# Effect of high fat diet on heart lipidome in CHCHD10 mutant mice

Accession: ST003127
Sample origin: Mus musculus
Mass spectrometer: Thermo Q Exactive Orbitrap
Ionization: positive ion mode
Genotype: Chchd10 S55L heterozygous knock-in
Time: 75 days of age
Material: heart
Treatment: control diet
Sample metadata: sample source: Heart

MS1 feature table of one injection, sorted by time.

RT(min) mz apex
6.51 1017.6557 6.3e5
6.51 972.6895 4.7e5
6.51 1037.7249 4.6e5
6.51 440.3723 4.3e5
6.51 1015.7413 4.0e5
6.53 486.3454 4.4e6
6.53 973.6956 4.1e6
6.53 336.3253 3.0e6
6.53 525.3080 2.4e6
6.53 988.6325 2.3e6
6.53 469.3410 1.4e6
6.53 346.3326 1.2e6
6.53 1008.6978 9.1e5
6.53 468.3888 8.3e5
6.53 1010.6144 6.6e5
6.53 392.2924 5.4e5
6.53 319.2989 4.9e5
6.53 1023.6360 4.1e5
6.53 1001.6531 4.0e5
6.53 642.4773 3.8e5
6.53 976.6430 3.2e5
6.53 1004.6021 3.0e5
6.53 540.2453 2.6e5
6.55 518.2647 1.9e6
6.55 959.6070 1.8e6
6.55 376.3178 1.4e6
6.55 462.2969 1.2e6
6.55 981.5875 9.2e5
6.55 339.2887 9.1e5
6.55 524.2718 8.7e5
6.55 586.3271 4.7e5
6.55 965.6446 3.1e5
6.55 399.3939 3.0e5
6.55 1003.5710 2.6e5
6.55 506.3243 2.5e5
6.57 547.3581 2.3e5
6.59 502.3257 3.4e6
6.59 1109.6600 1.5e6
6.59 1102.6144 1.4e6
6.59 1087.6777 1.2e6
6.59 1131.6427 3.9e5
6.59 787.6022 3.7e5
6.59 476.3213 2.4e5
6.61 1080.6340 1.7e6
6.61 518.3003 1.2e6
6.61 639.2878 1.2e6
6.61 618.3602 4.8e5
6.61 1124.5961 4.1e5
6.61 600.3492 3.8e5
6.61 661.2704 3.6e5
6.61 543.4138 3.2e5
6.61 646.3909 3.2e5
6.63 341.3043 4.0e6
6.63 565.3130 8.7e5
6.63 312.3618 4.0e5
6.63 598.4513 3.5e5
6.63 636.4225 2.4e5
6.65 645.2976 1.8e6
6.65 714.4674 1.6e6
6.65 536.3703 1.2e6
6.65 348.2889 3.7e5
6.65 707.2676 2.6e5
6.65 898.1482 2.5e5
6.65 574.3860 2.4e5
6.67 695.3573 1.1e6
6.67 424.3625 5.0e5
6.67 768.3730 4.6e5
6.67 735.3970 2.4e5
6.68 681.3417 3.5e6
6.68 526.3133 3.1e6
6.68 680.3468 6.4e5
6.68 792.4096 5.6e5
6.68 581.2418 5.4e5
6.68 824.3882 4.1e5
6.68 597.3327 3.6e5
6.70 696.3794 2.3e6
6.70 700.3127 2.2e6
6.70 710.3930 1.6e6
6.70 335.2938 1.1e6
6.70 548.2950 7.3e5
6.70 878.5805 4.6e5
6.70 678.3312 4.2e5
6.70 658.5087 3.8e5
6.70 397.3783 3.6e5
6.70 570.2776 2.6e5
6.70 772.3564 2.4e5
6.72 374.3022 1.2e6
6.72 390.2760 3.7e5
6.72 453.4406 2.3e5
6.74 506.3602 4.3e6
6.76 358.3673 2.8e6
6.76 504.3417 7.4e5
6.76 425.2657 5.4e5
6.76 441.2397 4.3e5
6.76 645.3301 3.2e5
6.78 532.3369 2.0e6
6.78 452.3730 1.8e6
6.78 623.3485 1.0e6
6.78 506.3243 5.1e5
6.78 614.4826 5.1e5
6.78 548.3116 4.2e5
6.80 324.2894 1.4e6
6.80 380.3366 2.4e5
6.80 346.2712 2.3e5
6.82 574.3863 5.6e5
6.82 738.5354 2.5e5
6.88 536.3709 2.3e6
6.88 758.5689 3.8e5
6.88 788.6150 2.8e5
6.88 558.3527 2.4e5
6.90 460.2795 3.9e6
6.90 482.2617 1.4e6
6.90 650.4388 1.0e6
6.90 530.3582 5.4e5
6.90 513.3188 4.9e5
6.90 875.5877 4.8e5
6.90 476.2538 4.2e5
6.90 535.3004 4.2e5
6.90 897.5701 3.2e5
6.90 498.2357 2.5e5
6.92 495.3081 4.6e5
6.92 430.3898 4.2e5
6.92 694.5098 2.8e5
6.96 336.3105 2.5e5
7.00 314.3414 2.3e5
7.02 393.2971 2.9e5
7.02 440.3730 2.7e5
7.04 468.3081 1.9e6
7.04 490.2900 4.6e5
7.04 760.5805 3.3e5
7.04 650.4825 2.9e5
7.04 787.6035 2.8e5
7.06 486.2952 2.3e6
7.06 440.3140 4.1e5
7.08 508.2774 9.1e5
7.10 420.3315 5.9e5
7.10 280.2633 2.5e5
7.12 722.5150 2.3e5
7.17 562.3267 4.3e5
7.17 494.3237 2.5e5
7.19 546.3529 2.2e6
7.21 466.3303 3.6e5
7.21 751.5358 2.3e5
7.23 511.3179 7.3e5
7.23 489.3357 3.9e5
7.23 359.2724 2.9e5
7.25 270.3154 1.6e6
7.25 563.2653 2.8e5
7.27 550.3868 1.6e6
7.29 916.6568 2.5e5
7.31 472.3995 8.4e5
7.31 327.3004 5.4e5
7.33 480.4047 1.2e6
7.33 326.3779 3.2e5
7.37 498.4146 3.7e5
7.39 537.3329 4.5e5
7.39 354.3363 2.8e5
7.39 407.2553 2.6e5
7.39 628.4981 2.5e5
7.41 872.6289 8.4e5
7.41 554.1759 8.2e5
7.41 608.3922 4.5e5
7.41 515.3520 3.8e5
7.43 614.3395 2.2e6
7.43 442.3882 7.3e5
7.43 687.2784 5.8e5
7.43 568.3364 4.7e5
7.45 808.0328 4.5e6
7.45 610.3688 1.1e6
7.45 561.8160 8.6e5
7.47 1070.2164 4.9e6
7.47 1058.7197 1.8e6
7.47 543.3416 1.7e6
7.47 1067.2078 1.6e6
7.47 805.0250 1.6e6
7.47 1112.7041 1.4e6
7.47 608.3235 1.0e6
7.47 552.3286 1.0e6
7.47 341.3041 9.8e5
7.47 371.1003 7.7e5
7.47 261.9302 2.5e5
7.49 1074.1917 1.9e6
7.49 1100.6435 1.0e6
7.49 812.5089 9.0e5
7.49 565.3291 8.5e5
7.49 1127.6760 4.5e5
7.49 524.0523 3.9e5
7.51 482.3240 3.4e6
7.51 1154.6920 1.6e6
7.51 809.0352 1.6e6
7.51 1005.6850 9.8e5
7.51 614.3641 8.9e5
7.51 615.3433 8.8e5
7.51 550.8270 7.2e5
7.51 487.2779 3.3e5
7.53 1073.7494 2.4e6
7.53 828.6025 1.7e6
7.53 679.4762 1.1e6
7.53 428.3731 6.8e5
7.53 1027.6677 6.5e5
7.53 809.5374 6.4e5
7.53 758.5615 4.0e5
7.55 374.3621 8.7e5
7.56 1096.7341 5.1e5
7.56 850.5219 4.4e5
7.56 626.2955 4.2e5
7.56 624.2961 2.3e5
7.58 572.3673 1.6e6
7.58 666.3097 7.5e5
7.58 582.4212 5.5e5
7.58 604.3089 5.3e5
7.58 588.3425 4.9e5
7.58 647.3011 4.8e5
7.58 809.5767 3.5e5
7.58 648.2790 2.6e5
7.60 631.3291 1.5e6
7.60 420.3313 4.2e5
7.60 682.3285 3.3e5
7.60 623.2886 2.7e5
7.60 508.3389 2.6e5
7.62 714.5344 5.1e5
7.64 784.5765 3.1e6
7.64 452.3126 4.3e5
7.64 482.4037 2.4e5
7.66 300.2892 1.3e6
7.70 563.3485 5.4e5
7.70 442.3884 5.1e5
7.72 376.3180 5.8e5
7.72 411.3030 2.7e5
7.74 694.4636 5.8e5
7.74 541.3658 5.0e5
7.74 1049.6498 4.9e5
7.74 468.4040 4.4e5
7.74 594.2742 4.0e5
7.74 532.3364 2.5e5
7.74 782.5675 2.4e5
7.76 758.5679 4.6e5
7.76 940.1945 4.3e5
7.76 588.2577 4.3e5
7.76 540.4456 4.2e5
7.76 1047.7344 4.1e5
7.76 788.6133 4.1e5
7.76 810.6009 4.0e5
7.76 787.6021 3.7e5
7.76 1041.5403 3.5e5
7.76 1043.6407 3.4e5
7.76 760.5823 3.3e5
7.76 1039.5382 2.9e5
7.76 523.3581 2.7e5
7.76 834.5995 2.4e5
7.76 480.3441 2.3e5
7.78 1005.6859 3.6e6
7.78 1027.6676 3.0e6
7.78 354.3359 1.6e6
7.78 510.3549 8.5e5
7.78 670.5090 6.5e5
7.78 497.3426 3.6e5
7.78 650.4371 3.1e5
7.78 1012.5806 3.0e5
7.78 982.6118 2.4e5
7.78 1015.5851 2.4e5
7.78 595.2930 2.4e5
7.80 341.3043 3.9e6
7.80 1001.5897 1.5e6
7.80 986.1224 9.7e5
7.80 1017.5568 5.7e5
7.80 310.3093 5.4e5
7.80 583.4434 4.8e5
7.80 1008.1037 3.5e5
7.80 1005.0967 3.3e5
7.80 993.6030 3.3e5
7.80 579.2693 3.1e5
7.80 421.2707 3.0e5
7.80 569.4279 2.6e5
7.80 438.3784 2.4e5
7.80 1001.0871 2.3e5
7.82 1007.6029 2.6e6
7.82 336.3253 9.5e5
7.82 1023.5711 6.9e5
7.82 996.6112 6.6e5
7.82 566.2754 6.6e5
7.82 542.2609 5.5e5
7.82 1016.5494 4.5e5
7.82 501.2975 2.7e5
7.82 461.2622 2.6e5
7.82 741.9540 2.5e5
7.84 566.3807 2.3e6
7.84 1038.5347 2.5e5
7.84 581.2401 2.4e5
7.86 1029.5852 7.1e5
7.86 989.6558 3.7e5
7.88 526.2871 3.1e6
7.88 508.3391 1.6e6
7.88 530.3210 3.5e5
7.88 838.5978 3.0e5
7.88 588.3624 2.4e5
7.90 326.3048 1.9e6
7.90 496.4202 3.8e5
7.92 626.4830 5.6e5
7.92 560.3679 5.2e5
7.92 611.2652 3.8e5
7.92 340.3933 3.0e5
7.94 664.4538 3.3e5
7.94 389.1849 2.5e5
7.96 373.2110 7.8e5
7.96 435.1816 3.6e5
7.96 367.1943 2.9e5
7.98 538.3865 2.6e6
8.04 654.3322 3.6e5
8.06 508.3765 1.5e6
8.08 651.3805 3.8e5
8.10 582.4578 3.1e5
8.10 452.3941 2.4e5
8.22 393.2976 3.3e5
8.24 684.5255 3.1e5
8.24 954.2123 2.3e5
8.31 282.2789 8.7e5
8.33 510.3917 1.6e6
8.33 678.4700 1.4e6
8.33 560.3683 1.1e6
8.33 431.3838 5.3e5
8.33 424.2818 5.0e5
8.35 408.3080 1.1e6
8.35 444.3309 3.3e5
8.37 930.4252 2.2e6
8.37 923.3226 1.3e6
8.37 929.4049 6.6e5
8.37 411.1815 5.5e5
8.37 958.4562 4.6e5
8.37 944.4419 3.9e5
8.37 563.3487 3.9e5
8.37 430.3635 3.8e5
8.37 429.1542 3.7e5
8.37 541.3666 3.3e5
8.37 943.4201 2.6e5
8.37 344.2614 2.4e5
8.39 907.3487 4.2e6
8.39 986.4875 2.6e6
8.39 972.4720 1.7e6
8.39 361.1668 4.6e5
8.39 418.2159 3.9e5
8.39 349.2110 3.2e5
8.41 640.4989 3.0e5
8.43 564.4467 4.3e6
8.43 790.5588 2.4e5
8.45 402.2997 2.6e5
8.47 386.3255 2.1e6
8.47 757.6480 5.3e5
8.47 773.6219 2.4e5
8.49 482.4203 3.5e6
8.49 488.3110 2.3e6
8.49 510.2933 8.6e5
8.49 448.2962 5.0e5
8.59 596.4737 2.4e5
8.63 520.4214 2.0e6
8.65 496.3402 1.1e6
8.65 518.3222 2.8e5
8.70 326.3782 1.3e6
8.74 468.3456 3.4e5
8.76 408.3084 1.6e6
8.76 312.3625 1.2e6
8.76 786.6018 9.5e5
8.76 628.1952 6.9e5
8.76 424.2823 6.8e5
8.76 788.6156 5.7e5
8.76 810.5999 5.0e5
8.76 760.5847 3.8e5
8.76 822.5642 3.4e5
8.76 430.3642 3.3e5
8.76 790.5598 2.9e5
8.76 834.6003 2.9e5
8.76 362.3030 2.6e5
8.78 546.3534 1.5e6
8.78 394.2167 6.3e5
8.78 337.1672 5.9e5
8.78 523.3608 4.4e5
8.78 405.1547 3.4e5
8.80 455.1695 2.4e5
8.82 968.2283 4.5e5
8.82 574.3845 3.4e5
8.84 539.3495 2.1e6
8.84 552.4028 1.7e6
8.84 517.3676 1.6e6
8.84 387.3040 1.1e6
8.84 476.3950 7.3e5
8.84 298.3469 4.1e5
8.84 499.3567 3.4e5
8.84 555.3234 3.3e5
8.84 459.3682 2.5e5
8.84 758.5700 2.4e5
8.94 543.3834 2.4e6
8.96 565.3652 3.3e6
8.96 413.3200 1.5e6
8.96 581.3391 6.5e5
9.07 355.3321 2.8e5
9.07 470.4209 2.7e5
9.11 334.3105 3.3e5
9.15 788.6155 2.5e5
9.17 574.3844 8.9e5
9.17 578.4181 3.9e5
